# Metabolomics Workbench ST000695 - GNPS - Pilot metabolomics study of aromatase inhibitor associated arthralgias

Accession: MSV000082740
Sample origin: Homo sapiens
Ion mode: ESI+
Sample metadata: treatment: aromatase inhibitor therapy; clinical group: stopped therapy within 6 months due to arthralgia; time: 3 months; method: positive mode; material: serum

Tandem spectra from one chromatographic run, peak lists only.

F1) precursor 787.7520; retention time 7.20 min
125.000 (7), 184.073 (100), 185.076 (43), 785.076 (17)

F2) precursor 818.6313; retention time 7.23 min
184.073 (93), 759.534 (4), 760.582 (100)

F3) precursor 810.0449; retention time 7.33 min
184.073 (100), 626.521 (7), 750.517 (9), 786.603 (4), 787.594 (6), 788.611 (6)

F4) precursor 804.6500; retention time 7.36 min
184.074 (19), 663.559 (11), 746.603 (100)

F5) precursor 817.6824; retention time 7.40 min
184.073 (48), 465.344 (5), 758.521 (9), 759.637 (100)

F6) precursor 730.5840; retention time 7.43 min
184.073 (5), 307.296 (5), 337.274 (55), 338.279 (70), 339.282 (47), 340.292 (5), 392.292 (28), 393.295 (41), 394.298 (24), 461.284 (5), 462.289 (5), 579.529 (14), 587.546 (4), 588.548 (6), 589.549 (100), 712.554 (5)

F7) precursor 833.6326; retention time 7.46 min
184.073 (7), 650.585 (60), 774.575 (100), 775.614 (10)

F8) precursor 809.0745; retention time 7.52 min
184.073 (43), 625.575 (5), 628.600 (6), 749.567 (11), 762.608 (8), 788.613 (100), 789.621 (20), 790.652 (21)

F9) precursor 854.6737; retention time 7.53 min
184.073 (11), 796.621 (100), 854.674 (16)

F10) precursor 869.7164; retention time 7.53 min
184.073 (13), 811.667 (100), 869.724 (11)

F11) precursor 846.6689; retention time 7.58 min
184.073 (10), 788.616 (100), 846.663 (21)

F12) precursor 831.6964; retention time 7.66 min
184.074 (23), 773.650 (17), 831.696 (100)

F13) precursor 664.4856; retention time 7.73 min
383.142 (5), 439.202 (10), 440.205 (15), 495.265 (27), 496.269 (60), 551.326 (17), 552.332 (65), 607.390 (10), 608.392 (100)

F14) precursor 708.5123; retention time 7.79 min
439.203 (5), 495.265 (16), 551.327 (21), 607.391 (31), 663.452 (63), 667.240 (25), 708.514 (100)

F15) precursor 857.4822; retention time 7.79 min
184.073 (17), 195.036 (25), 799.664 (100), 857.484 (56)

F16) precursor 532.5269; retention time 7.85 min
89.064 (9), 151.097 (68), 333.296 (6), 347.313 (4), 515.438 (3), 532.527 (100)

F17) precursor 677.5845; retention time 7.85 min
59.064 (51), 60.158 (5), 677.590 (100)

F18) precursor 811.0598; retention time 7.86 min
184.074 (31), 626.561 (5), 626.594 (4), 627.516 (6), 627.580 (51), 750.562 (7), 751.580 (100), 808.598 (6)

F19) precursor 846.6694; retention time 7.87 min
184.074 (18), 787.664 (5), 788.661 (100)

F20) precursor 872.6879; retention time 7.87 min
184.074 (14), 813.679 (7), 814.685 (100)

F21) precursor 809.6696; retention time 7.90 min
626.583 (47), 750.573 (100)

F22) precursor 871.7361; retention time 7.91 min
184.074 (15), 813.684 (100), 871.735 (13)

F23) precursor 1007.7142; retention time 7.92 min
184.073 (10), 813.682 (100), 1007.710 (22)

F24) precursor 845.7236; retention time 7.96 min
184.074 (17), 787.666 (100), 845.718 (15)

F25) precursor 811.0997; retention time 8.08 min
184.073 (31), 262.252 (24), 264.267 (12), 612.605 (15), 626.586 (13), 627.520 (5), 627.586 (37), 630.616 (46), 750.563 (8), 751.524 (7), 751.577 (56), 792.669 (100), 793.647 (5)

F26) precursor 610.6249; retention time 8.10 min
59.063 (18), 59.071 (9), 137.129 (9), 147.065 (7), 313.271 (14), 355.080 (11), 369.374 (11), 575.492 (5), 575.531 (9), 610.622 (100)

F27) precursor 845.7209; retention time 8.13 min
184.073 (16), 787.604 (14), 787.667 (100), 845.718 (15)

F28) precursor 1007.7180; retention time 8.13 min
184.072 (11), 813.681 (100), 1007.710 (20)

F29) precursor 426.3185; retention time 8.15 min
59.067 (1), 101.061 (11), 162.945 (3), 180.956 (4), 195.036 (1), 217.150 (1), 222.019 (3), 240.025 (1), 245.227 (1), 262.249 (3), 264.263 (6), 354.872 (1), 391.347 (1), 408.312 (3), 409.279 (23), 409.385 (3), 417.314 (20), 426.320 (100)

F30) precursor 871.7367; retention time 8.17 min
184.074 (15), 813.684 (100), 871.737 (17)

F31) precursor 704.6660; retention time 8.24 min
59.064 (6), 184.071 (15), 185.078 (3), 283.262 (1), 370.359 (1), 628.618 (2), 702.413 (3), 704.665 (100)

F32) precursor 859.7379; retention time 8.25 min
184.073 (14), 801.681 (100), 859.730 (17)

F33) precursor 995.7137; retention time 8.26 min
184.073 (10), 801.680 (100), 995.710 (19)

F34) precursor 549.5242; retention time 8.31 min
107.050 (15), 149.060 (33), 150.063 (10), 163.111 (6), 167.070 (15), 168.073 (5), 419.352 (24), 420.355 (75), 475.415 (15), 476.417 (100), 532.477 (15)

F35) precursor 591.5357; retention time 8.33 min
59.063 (26), 60.065 (2), 60.073 (2), 236.221 (1), 236.240 (2), 250.254 (2), 251.249 (1), 254.253 (1), 371.362 (2), 427.011 (4), 445.028 (1), 533.347 (5), 533.362 (4), 591.534 (100)

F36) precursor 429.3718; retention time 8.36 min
59.064 (2), 163.113 (3), 165.091 (21), 175.113 (3), 177.092 (5), 191.105 (4), 193.016 (1), 195.033 (5), 205.124 (3), 219.141 (1), 235.067 (1), 261.184 (1), 268.259 (1), 371.052 (7), 371.337 (2), 383.333 (13), 401.344 (2), 429.370 (100)

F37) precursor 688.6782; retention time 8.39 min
59.063 (10), 195.035 (3), 341.301 (4), 453.278 (1), 494.464 (1), 503.311 (2), 630.606 (4), 653.569 (4), 670.453 (2), 671.562 (9), 671.594 (1), 686.452 (1), 686.467 (2), 688.672 (100)

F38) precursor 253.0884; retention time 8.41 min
59.063 (40), 116.968 (56), 134.978 (5), 195.036 (100), 253.090 (12)

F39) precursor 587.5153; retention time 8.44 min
59.064 (100)

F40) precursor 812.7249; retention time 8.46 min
184.074 (9), 264.269 (25), 614.623 (13), 632.632 (46), 650.646 (5), 794.685 (100)

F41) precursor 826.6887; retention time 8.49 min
184.074 (32), 654.615 (13), 778.605 (27), 815.698 (100)

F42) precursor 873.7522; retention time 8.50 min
184.074 (14), 815.698 (100), 873.749 (13)

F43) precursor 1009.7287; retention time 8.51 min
184.074 (10), 815.697 (100), 1009.723 (20)

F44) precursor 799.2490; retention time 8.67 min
59.062 (8), 184.073 (7), 217.017 (14), 411.048 (23), 587.061 (2), 605.052 (2), 605.087 (7), 759.562 (1), 760.560 (2), 760.599 (2), 778.621 (2), 782.578 (5), 787.591 (1), 799.247 (100)

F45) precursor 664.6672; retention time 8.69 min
59.063 (13), 278.285 (1), 279.288 (4), 280.294 (2), 369.342 (2), 370.364 (1), 496.273 (1), 552.335 (2), 606.617 (1), 608.379 (2), 629.519 (3), 629.558 (1), 629.578 (3), 646.552 (2), 646.634 (19), 647.520 (3), 647.665 (2), 664.669 (100)

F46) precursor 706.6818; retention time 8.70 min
59.063 (11), 184.076 (2), 262.253 (1), 303.278 (1), 333.280 (1), 385.346 (4), 407.309 (1), 409.332 (1), 435.361 (1), 547.468 (1), 601.515 (1), 607.620 (2), 630.608 (2), 647.545 (2), 648.622 (3), 671.578 (2), 689.572 (1), 706.681 (100)

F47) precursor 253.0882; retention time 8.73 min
59.063 (40), 116.968 (62), 134.978 (5), 195.036 (100), 253.089 (10)

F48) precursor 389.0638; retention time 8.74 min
116.968 (26), 195.036 (100), 371.056 (21), 389.066 (9)

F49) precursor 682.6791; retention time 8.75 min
59.063 (8), 264.267 (7), 265.274 (5), 553.323 (2), 601.607 (4), 618.612 (4), 619.620 (46), 637.612 (7), 637.637 (12), 647.598 (3), 665.456 (9), 682.679 (100)

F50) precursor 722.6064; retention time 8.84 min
59.063 (6), 135.116 (5), 147.115 (4), 301.216 (8), 369.351 (100), 371.359 (8), 681.346 (4), 687.535 (4), 705.509 (31), 722.604 (48)

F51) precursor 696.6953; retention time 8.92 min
59.063 (10), 147.116 (2), 252.271 (2), 264.266 (8), 265.271 (4), 293.211 (9), 311.219 (6), 369.351 (51), 581.554 (4), 615.634 (6), 633.636 (33), 638.651 (4), 651.647 (18), 679.453 (2), 679.571 (6), 696.696 (100)

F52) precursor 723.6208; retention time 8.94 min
59.063 (13), 369.351 (2), 370.350 (3), 453.224 (2), 580.366 (4), 632.619 (2), 650.661 (6), 706.504 (35), 723.621 (100)

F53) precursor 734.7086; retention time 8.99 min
59.061 (10), 184.072 (39), 268.306 (3), 356.979 (13), 437.363 (21), 463.362 (4), 463.381 (26), 489.373 (6), 550.505 (8), 551.484 (6), 573.467 (6), 573.494 (14), 609.238 (6), 617.643 (15), 635.624 (4), 635.660 (31), 658.638 (7), 734.715 (100)

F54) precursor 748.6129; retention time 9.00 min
184.083 (1), 369.343 (1), 432.351 (13), 432.378 (3), 450.362 (5), 581.493 (4), 707.359 (2), 748.613 (100)

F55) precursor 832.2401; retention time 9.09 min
184.073 (3), 221.084 (3), 267.000 (1), 281.051 (6), 299.062 (1), 341.016 (2), 355.070 (20), 415.037 (3), 429.089 (4), 489.056 (1), 503.107 (4), 577.127 (2), 647.458 (1), 815.208 (1), 832.237 (100)

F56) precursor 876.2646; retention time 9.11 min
59.064 (6), 184.072 (13), 195.038 (4), 575.524 (2), 693.620 (2), 816.647 (2), 817.599 (3), 817.645 (1), 817.695 (12), 817.728 (3), 835.673 (2), 859.489 (1), 876.261 (100)

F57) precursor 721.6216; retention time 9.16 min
59.063 (8), 184.075 (3), 319.073 (3), 365.324 (2), 369.346 (1), 369.362 (3), 397.268 (4), 580.530 (7), 604.641 (3), 622.659 (15), 653.668 (5), 686.610 (5), 721.624 (100)

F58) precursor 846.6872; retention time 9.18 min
161.134 (1), 184.073 (6), 195.036 (17), 499.380 (1), 525.394 (2), 527.414 (3), 547.371 (1), 587.503 (2), 623.503 (6), 652.645 (1), 787.556 (1), 788.614 (25), 788.688 (2), 829.623 (2), 829.691 (1), 829.728 (1), 846.679 (100)

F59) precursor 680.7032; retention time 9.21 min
59.063 (7), 360.356 (6), 367.334 (13), 369.349 (19), 370.348 (4), 414.274 (4), 495.269 (26), 551.331 (31), 607.385 (35), 635.661 (5), 663.452 (100), 680.706 (39)

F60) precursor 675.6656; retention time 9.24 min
360.353 (44), 640.628 (100), 675.663 (13)

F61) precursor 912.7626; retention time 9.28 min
253.095 (2), 549.489 (4), 551.505 (2), 573.502 (2), 575.502 (9), 577.517 (10), 591.498 (9), 597.496 (3), 599.499 (8), 601.527 (7), 613.482 (13), 615.482 (5), 615.504 (10), 625.527 (5), 639.488 (2), 877.732 (27), 895.737 (29), 912.756 (100)

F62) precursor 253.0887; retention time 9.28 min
59.063 (40), 116.968 (71), 134.980 (5), 195.037 (100), 253.092 (10)

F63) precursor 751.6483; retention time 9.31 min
59.063 (8), 292.328 (5), 677.557 (3), 710.361 (9), 710.376 (12), 734.638 (4), 751.658 (100)

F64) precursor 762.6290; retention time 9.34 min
184.072 (25), 185.077 (5), 463.380 (22), 465.393 (46), 489.390 (8), 491.409 (34), 517.429 (8), 519.434 (9), 521.461 (9), 545.466 (7), 547.474 (12), 573.489 (25), 575.507 (16), 579.531 (9), 601.518 (23), 680.622 (100), 702.593 (7), 745.626 (11)

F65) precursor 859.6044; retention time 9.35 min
116.966 (5), 195.035 (92), 776.534 (6), 801.688 (6), 841.612 (8), 859.616 (100)

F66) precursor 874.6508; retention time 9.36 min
217.018 (36), 680.619 (85), 874.650 (100)

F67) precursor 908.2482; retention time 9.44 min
184.075 (7), 221.081 (2), 281.055 (2), 295.110 (1), 355.068 (4), 356.071 (4), 357.065 (2), 359.036 (2), 429.092 (8), 430.091 (7), 431.089 (5), 573.486 (3), 579.104 (1), 597.490 (15), 599.503 (17), 624.503 (1), 891.695 (3), 908.255 (100)

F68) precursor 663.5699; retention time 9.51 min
277.218 (11), 295.227 (28), 369.352 (100), 663.563 (73)

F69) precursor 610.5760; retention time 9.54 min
71.090 (3), 221.182 (5), 266.992 (11), 281.052 (12), 309.279 (70), 309.312 (3), 337.309 (50), 355.073 (22), 355.086 (3), 489.061 (6), 565.577 (8), 575.495 (12), 593.574 (3), 610.581 (100)

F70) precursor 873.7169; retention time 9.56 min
59.065 (2), 184.074 (9), 195.049 (1), 203.181 (1), 589.482 (1), 590.485 (4), 786.571 (2), 814.662 (3), 815.633 (1), 815.695 (7), 815.724 (2), 855.797 (1), 873.713 (100)

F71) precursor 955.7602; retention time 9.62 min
59.063 (4), 184.075 (7), 760.569 (6), 761.584 (69), 870.653 (3), 955.759 (100)

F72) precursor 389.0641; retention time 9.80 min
116.968 (26), 134.978 (4), 195.036 (100), 371.054 (22), 389.065 (7)

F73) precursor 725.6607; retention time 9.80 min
59.062 (3), 195.037 (8), 542.491 (5), 666.461 (11), 666.505 (6), 667.225 (8), 725.659 (100)

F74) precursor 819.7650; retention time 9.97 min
519.438 (16), 520.443 (27), 521.455 (59), 522.459 (100), 524.475 (8), 545.455 (27), 546.459 (57), 547.471 (44), 548.474 (94), 550.489 (9), 573.486 (27), 574.490 (67), 575.501 (20), 576.505 (48), 601.517 (6), 602.521 (19), 604.534 (5), 802.696 (24)
